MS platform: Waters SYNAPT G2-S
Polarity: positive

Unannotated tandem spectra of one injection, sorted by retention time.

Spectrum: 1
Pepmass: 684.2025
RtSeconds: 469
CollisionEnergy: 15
n  m/z  интенсивность (%)
1  684.2121  5
2  684.1961  19
3  514.1940  4
4  432.0770  6
5  431.0964  4
6  431.0883  9
7  430.0883  23
8  429.0883  68
9  401.9866  12
10  400.9871  21
11  357.0696  15
12  356.0770  7
13  356.0693  8
14  355.0697  39
15  349.1914  4
16  343.0159  29
17  342.0161  46
18  341.0177  100
19  340.9870  4
20  326.9856  4
21  326.9746  8
22  324.9854  8
23  283.0494  5
24  281.0520  37
25  269.0002  6
26  267.9961  7
27  266.9973  15
28  225.0442  6
29  222.0833  5
30  221.0850  45
31  209.0106  5
32  208.0342  5
33  207.0326  52
34  176.8710  5
35  149.0458  16
36  147.0664  23

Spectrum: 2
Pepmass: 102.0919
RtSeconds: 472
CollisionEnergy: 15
n  m/z  интенсивность (%)
1  102.3070  71
2  102.0949  40
3  102.0901  100

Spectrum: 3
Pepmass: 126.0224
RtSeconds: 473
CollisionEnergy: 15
n  m/z  интенсивность (%)
1  126.1290  100

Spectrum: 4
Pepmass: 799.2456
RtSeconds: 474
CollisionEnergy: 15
n  m/z  интенсивность (%)
1  782.2627  23
2  763.9632  32
3  762.3030  71
4  696.8762  26
5  674.0123  100
6  672.5539  55
7  651.3262  42
8  646.5137  34
9  594.6324  26
10  562.7172  40
11  539.7964  26
12  524.4720  32
13  489.9118  37
14  479.9649  29
15  459.9527  38
16  457.9600  26
17  445.9386  34
18  445.8817  32
19  432.9096  43
20  429.3069  37
21  415.4553  31
22  412.8043  35
23  387.0209  55
24  354.2976  34
25  350.0733  37
26  346.0349  23
27  281.0460  68
28  272.7842  23
29  240.0667  34
30  227.1113  28
31  201.9353  69
32  201.9272  33
33  185.9565  77
34  185.9455  35
35  178.8719  32
36  114.8951  23

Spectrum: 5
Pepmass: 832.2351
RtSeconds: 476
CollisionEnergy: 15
n  m/z  интенсивность (%)
1  832.2307  16
2  430.0908  6
3  429.0840  16
4  417.0316  6
5  416.0377  10
6  415.0329  11
7  358.0746  6
8  357.0770  9
9  357.0660  14
10  356.0685  31
11  355.0694  100
12  341.0180  24
13  336.1999  6
14  326.9641  11
15  324.9794  7
16  299.0608  10
17  283.0518  9
18  283.0471  15
19  282.0517  21
20  281.0504  78
21  267.9978  9
22  267.0012  31
23  266.9958  17
24  265.0195  9
25  243.1752  6
26  224.1997  7
27  222.0891  9
28  222.0797  6
29  221.0855  39
30  221.0789  11
31  207.0360  12
32  207.0312  10
33  201.9335  6
34  149.0452  8
35  148.0695  7
36  147.0650  34

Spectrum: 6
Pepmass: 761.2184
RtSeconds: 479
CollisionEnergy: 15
n  m/z  интенсивность (%)
1  665.3396  20
2  645.3163  27
3  505.1002  26
4  431.0860  29
5  431.0717  17
6  430.0896  18
7  417.0323  65
8  416.0364  26
9  356.0695  33
10  355.0718  42
11  355.0636  38
12  348.9278  56
13  345.9846  29
14  345.0161  31
15  344.0154  19
16  343.0173  26
17  342.0180  79
18  341.0134  37
19  326.9733  23
20  321.0405  20
21  284.0499  21
22  283.0532  100
23  283.0429  22
24  281.0522  89
25  281.0458  33
26  268.9954  18
27  225.0378  22
28  222.0861  36
29  215.1431  18
30  209.0321  19
31  207.0362  22
32  201.9327  19
33  149.0608  18
34  148.0648  20
35  147.0672  66
36  125.0000  31

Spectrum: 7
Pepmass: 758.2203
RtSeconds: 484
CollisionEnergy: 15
n  m/z  интенсивность (%)
1  758.2295  6
2  758.2128  4
3  713.1382  4
4  621.4038  5
5  505.1080  5
6  504.0974  5
7  503.1078  25
8  430.0911  7
9  429.0924  12
10  417.0414  7
11  416.0385  5
12  416.0302  4
13  415.0348  12
14  357.0679  6
15  355.0691  28
16  343.0159  10
17  342.0202  13
18  341.0167  44
19  327.9639  8
20  326.9662  22
21  283.0479  18
22  282.0564  11
23  282.0488  18
24  281.0515  100
25  266.9993  4
26  222.0858  4
27  221.0874  11
28  221.0826  28
29  208.0302  4
30  207.0347  25
31  207.0274  5
32  201.9380  5
33  184.0743  7
34  149.0460  8
35  147.0653  22
36  133.8374  6

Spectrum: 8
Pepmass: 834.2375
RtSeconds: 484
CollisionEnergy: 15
n  m/z  интенсивность (%)
1  699.6027  8
2  563.5059  9
3  524.2334  7
4  505.1255  7
5  430.0862  11
6  429.0905  19
7  402.9807  8
8  401.9778  12
9  400.9917  10
10  400.9819  10
11  358.0693  12
12  357.0755  9
13  357.0682  29
14  356.0764  14
15  356.0672  62
16  355.0688  100
17  342.0237  8
18  341.0186  16
19  341.0111  14
20  332.9563  11
21  328.9603  7
22  326.9669  13
23  284.0484  7
24  283.0498  15
25  283.0422  9
26  282.0498  31
27  281.0503  78
28  268.9956  12
29  266.9974  8
30  223.0849  9
31  222.0862  28
32  222.0774  7
33  221.0837  51
34  207.0326  28
35  147.0713  11
36  147.0659  22

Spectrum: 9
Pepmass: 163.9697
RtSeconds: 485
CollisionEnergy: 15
n  m/z  интенсивность (%)
1  152.1023  13
2  123.0446  30
3  120.0565  21
4  119.0613  21
5  119.0497  100
6  110.0961  23
7  107.0736  13
8  103.0577  18
9  101.0068  15

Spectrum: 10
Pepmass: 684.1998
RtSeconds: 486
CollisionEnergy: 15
n  m/z  интенсивность (%)
1  684.1973  7
2  617.3953  5
3  435.9892  5
4  435.9766  6
5  432.0819  5
6  430.0919  17
7  429.0888  42
8  401.9790  9
9  400.9854  14
10  400.9785  6
11  356.0689  12
12  355.0666  25
13  344.0225  5
14  343.0160  7
15  342.0194  14
16  342.0132  9
17  341.3864  5
18  341.0171  100
19  340.8088  4
20  324.9844  7
21  283.0528  10
22  283.0273  5
23  281.0512  22
24  268.9987  5
25  268.0019  25
26  267.0056  5
27  266.9987  20
28  222.0892  6
29  221.0836  44
30  209.0284  6
31  208.0294  7
32  207.0360  15
33  207.0302  17
34  205.9363  5
35  185.9585  8
36  147.0662  27

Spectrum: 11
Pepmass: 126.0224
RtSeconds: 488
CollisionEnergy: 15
n  m/z  интенсивность (%)
1  126.0233  56
2  122.0098  79
3  118.9759  38
4  118.8877  56
5  117.0379  46
6  111.1120  100
7  109.0140  57
8  108.0259  35
9  105.0304  88

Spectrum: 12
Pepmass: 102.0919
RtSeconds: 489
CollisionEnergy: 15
n  m/z  интенсивность (%)
1  102.0930  100

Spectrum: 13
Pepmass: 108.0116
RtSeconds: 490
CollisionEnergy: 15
n  m/z  интенсивность (%)
1  106.6792  100

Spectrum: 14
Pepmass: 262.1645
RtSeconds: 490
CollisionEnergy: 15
n  m/z  интенсивность (%)
1  250.1684  9
2  249.2204  20
3  246.1901  18
4  246.0644  10
5  235.2181  15
6  233.1471  28
7  207.1135  29
8  205.0984  22
9  198.0948  13
10  191.0025  13
11  189.1510  16
12  185.0826  21
13  181.9795  14
14  181.9426  11
15  163.9746  13
16  163.9678  100
17  158.0952  22
18  156.2041  20
19  150.0910  24
20  149.1076  9
21  147.0081  20
22  144.0497  67
23  144.0449  17
24  134.9419  14
25  129.0790  12
26  125.0706  12
27  122.0705  90
28  119.0868  13
29  113.0290  10
30  108.0439  13
31  107.0515  29
32  105.0685  18

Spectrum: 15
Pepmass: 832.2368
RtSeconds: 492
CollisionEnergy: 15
n  m/z  интенсивность (%)
1  832.2359  13
2  636.9789  5
3  594.9897  7
4  547.4664  5
5  429.0902  7
6  417.0390  6
7  416.0341  8
8  415.0368  14
9  401.9821  5
10  400.9876  19
11  358.0692  6
12  357.0657  24
13  356.0709  25
14  356.0609  7
15  355.0687  100
16  351.3464  5
17  343.0157  7
18  342.0188  7
19  341.0186  31
20  332.9559  7
21  326.9662  14
22  283.0475  10
23  282.0500  16
24  281.0515  92
25  267.9975  8
26  266.9989  32
27  223.0785  5
28  222.0849  20
29  221.0842  47
30  208.0313  6
31  207.0314  19
32  185.9610  9
33  149.0458  7
34  148.0657  9
35  147.0695  9
36  147.0643  13

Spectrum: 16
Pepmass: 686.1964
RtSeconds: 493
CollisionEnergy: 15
n  m/z  интенсивность (%)
1  686.2048  26
2  660.7716  21
3  657.3159  18
4  605.1268  19
5  580.6002  25
6  475.0132  18
7  433.0832  17
8  432.0885  20
9  431.0880  59
10  431.0762  22
11  430.0944  17
12  430.0845  26
13  429.0843  25
14  416.7199  17
15  401.9875  32
16  361.0302  28
17  357.0633  32
18  355.0705  33
19  343.0179  53
20  343.0076  21
21  342.0200  61
22  341.0143  100
23  326.9873  19
24  324.9847  22
25  310.9668  18
26  282.0477  77
27  281.0530  24
28  266.9990  32
29  223.0830  29
30  221.0844  57
31  209.0276  58
32  208.0345  18
33  207.0336  35
34  185.9598  59
35  148.0635  18
36  147.0657  40

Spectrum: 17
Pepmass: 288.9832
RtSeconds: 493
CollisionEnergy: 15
n  m/z  интенсивность (%)
1  288.9864  5
2  275.1627  9
3  256.1719  9
4  250.9866  14
5  250.9589  7
6  246.0988  5
7  205.0147  5
8  202.1238  5
9  189.1084  7
10  186.8909  5
11  186.0915  8
12  185.9475  13
13  182.0379  15
14  178.9618  7
15  177.0921  9
16  174.0911  7
17  163.9693  100
18  163.9636  13
19  161.0710  8
20  161.0664  20
21  159.0706  6
22  147.0780  5
23  145.0094  6
24  130.9344  6
25  130.0641  9
26  127.0238  7
27  119.1498  5
28  118.0142  6
29  108.0782  6

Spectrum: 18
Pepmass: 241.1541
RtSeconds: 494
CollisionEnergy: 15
n  m/z  интенсивность (%)
1  241.1531  100
2  224.2775  6
3  207.1085  12
4  204.9517  4
5  200.0677  6
6  199.0893  15
7  196.0986  10
8  192.9812  6
9  188.8838  9
10  184.1060  7
11  169.0748  11
12  168.1058  8
13  153.1010  8
14  148.0416  5
15  144.0794  5
16  143.0174  4
17  129.0706  4
18  126.0585  4
19  111.0567  5

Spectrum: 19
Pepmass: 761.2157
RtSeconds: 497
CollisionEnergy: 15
n  m/z  интенсивность (%)
1  739.7473  8
2  507.0943  7
3  506.9166  6
4  505.1119  7
5  505.0991  9
6  433.0841  9
7  431.0909  21
8  431.0808  12
9  429.0934  7
10  419.0317  6
11  417.0361  16
12  416.0346  7
13  415.0364  14
14  360.0230  7
15  357.0759  6
16  355.0711  11
17  344.0153  8
18  343.0123  29
19  342.0181  26
20  341.0179  33
21  326.9643  10
22  283.0503  37
23  283.0422  14
24  282.0529  37
25  281.0495  100
26  270.9803  10
27  223.0840  15
28  223.0790  8
29  222.0903  7
30  221.0881  11
31  221.0825  12
32  208.0319  7
33  207.0309  22
34  184.0757  9
35  148.0648  8
36  147.0654  20

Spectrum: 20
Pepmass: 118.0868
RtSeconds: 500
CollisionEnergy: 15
n  m/z  интенсивность (%)
1  118.0900  73
2  111.5441  16
3  109.7844  25
4  102.0903  100

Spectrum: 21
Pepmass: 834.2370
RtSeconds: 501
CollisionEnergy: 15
n  m/z  интенсивность (%)
1  834.2437  7
2  834.2269  13
3  503.1057  5
4  431.0862  5
5  430.0940  5
6  430.0840  5
7  429.0894  6
8  416.0413  7
9  415.0435  7
10  415.0325  7
11  357.0711  24
12  357.0646  30
13  356.0706  70
14  355.0696  100
15  343.0107  5
16  342.0176  7
17  341.0184  37
18  326.9648  10
19  284.0494  5
20  283.0528  12
21  283.0457  10
22  282.0523  36
23  282.0440  9
24  281.0511  54
25  268.9966  17
26  267.9985  15
27  266.9960  17
28  252.9644  5
29  252.3136  6
30  222.0852  16
31  221.0832  55
32  209.0283  7
33  208.0297  5
34  207.0332  10
35  147.0658  34
36  131.0331  4

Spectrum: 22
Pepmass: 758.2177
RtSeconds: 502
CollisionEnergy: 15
n  m/z  интенсивность (%)
1  758.2198  24
2  503.1095  15
3  431.0865  3
4  430.0964  3
5  430.0879  6
6  429.0923  5
7  429.0835  8
8  417.0320  3
9  416.0328  7
10  415.0358  14
11  362.0133  3
12  356.0693  9
13  355.0716  24
14  343.0109  5
15  342.0183  18
16  341.0165  57
17  327.9649  6
18  326.9649  20
19  325.9906  3
20  324.9905  3
21  299.0644  5
22  284.0478  3
23  283.0490  9
24  283.0423  4
25  282.0526  29
26  281.0504  100
27  267.9938  3
28  266.9987  10
29  265.0215  5
30  225.0432  4
31  222.0827  5
32  221.0837  40
33  207.0356  9
34  207.0312  14
35  149.0454  7
36  147.0656  18

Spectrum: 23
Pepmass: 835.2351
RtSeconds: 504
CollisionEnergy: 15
n  m/z  интенсивность (%)
1  835.2431  23
2  720.5776  14
3  552.0244  11
4  539.6295  13
5  471.8729  11
6  420.0225  14
7  402.9894  12
8  359.0789  12
9  358.0711  14
10  357.0653  81
11  356.0733  57
12  355.0704  100
13  343.0517  13
14  343.0200  31
15  342.0150  21
16  341.0161  28
17  296.1043  11
18  283.0526  27
19  283.0444  46
20  282.0498  38
21  281.0527  63
22  281.0462  48
23  268.9989  34
24  267.9976  19
25  266.9988  55
26  265.0157  12
27  223.0830  23
28  222.0865  15
29  222.0811  16
30  221.0848  35
31  209.0299  14
32  208.0366  21
33  207.0337  11
34  193.9827  11
35  148.0688  15
36  147.0662  19

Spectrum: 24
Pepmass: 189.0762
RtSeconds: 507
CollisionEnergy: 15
n  m/z  интенсивность (%)
1  177.1143  41
2  176.1046  74
3  176.0849  54
4  175.1099  35
5  174.0892  100
6  173.0942  30
7  171.1528  96
8  170.1117  48
9  163.0702  33
10  161.0813  54
11  160.0842  63
12  158.0981  89
13  151.0256  80
14  150.0662  52
15  149.0494  50
16  147.1046  33
17  144.0811  33
18  138.9888  43
19  133.0151  65
20  130.0767  91
21  120.0768  48
22  112.1136  80

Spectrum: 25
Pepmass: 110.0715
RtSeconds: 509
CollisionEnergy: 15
n  m/z  интенсивность (%)
1  102.1963  100

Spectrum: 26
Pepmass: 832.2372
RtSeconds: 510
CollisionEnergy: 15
n  m/z  интенсивность (%)
1  832.2429  12
2  832.2272  6
3  816.2094  2
4  504.1086  3
5  431.0856  3
6  430.0936  3
7  430.0856  6
8  429.0896  10
9  416.0362  6
10  415.0352  19
11  402.9812  3
12  401.9836  5
13  400.9826  8
14  358.0676  4
15  357.0673  17
16  356.0692  22
17  355.0695  100
18  343.0161  3
19  342.0225  7
20  342.0127  8
21  341.0156  28
22  327.9619  3
23  326.9670  13
24  283.0511  4
25  282.0501  20
26  281.0510  78
27  267.9978  7
28  266.9984  29
29  225.0442  4
30  223.0788  5
31  222.0857  7
32  221.0842  50
33  207.0296  21
34  149.0453  10
35  147.0641  18
36  133.1019  2

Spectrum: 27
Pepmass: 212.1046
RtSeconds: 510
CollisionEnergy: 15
n  m/z  интенсивность (%)
1  196.0797  7
2  195.1616  6
3  195.1112  4
4  190.1482  32
5  184.0770  7
6  179.1310  4
7  177.0660  12
8  167.0800  4
9  155.1199  8
10  147.0395  4
11  124.9990  100
12  109.0894  5
13  108.0891  5
14  106.0622  5

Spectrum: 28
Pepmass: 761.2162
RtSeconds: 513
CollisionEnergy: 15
n  m/z  интенсивность (%)
1  538.4270  8
2  505.1010  17
3  504.1185  9
4  462.9430  9
5  431.0888  16
6  430.0927  10
7  418.0341  11
8  417.0354  16
9  417.0220  7
10  416.0354  15
11  355.0693  12
12  344.0160  7
13  343.0134  34
14  342.0216  16
15  342.0109  17
16  341.0193  38
17  328.9546  7
18  327.9645  15
19  326.9643  15
20  299.0554  9
21  286.0648  13
22  284.0547  9
23  283.0497  67
24  282.0494  53
25  282.0436  13
26  281.0495  100
27  270.0019  10
28  269.0013  8
29  225.0456  9
30  223.0815  12
31  222.0879  7
32  221.0907  8
33  221.0848  35
34  209.0321  18
35  148.0658  17
36  147.0660  37

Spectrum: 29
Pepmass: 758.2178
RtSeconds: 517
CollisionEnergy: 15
n  m/z  интенсивность (%)
1  758.2219  13
2  758.2086  5
3  504.1124  4
4  503.1068  9
5  431.0904  7
6  430.0898  5
7  429.0849  14
8  417.0280  3
9  416.0366  5
10  415.0368  17
11  400.9820  4
12  357.0674  3
13  356.0685  6
14  355.0701  16
15  343.0238  4
16  343.0129  10
17  342.0206  7
18  342.0138  2
19  341.0179  47
20  328.9635  3
21  326.9681  14
22  325.9854  4
23  324.9871  8
24  283.0547  5
25  283.0453  10
26  282.0516  27
27  281.0511  100
28  266.9980  13
29  248.2806  2
30  226.0421  2
31  225.0448  3
32  222.0838  9
33  221.0842  25
34  207.0322  14
35  149.0449  10
36  147.0655  31

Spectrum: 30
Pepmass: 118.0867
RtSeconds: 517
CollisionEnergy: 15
n  m/z  интенсивность (%)
1  118.0870  100
2  102.0922  55
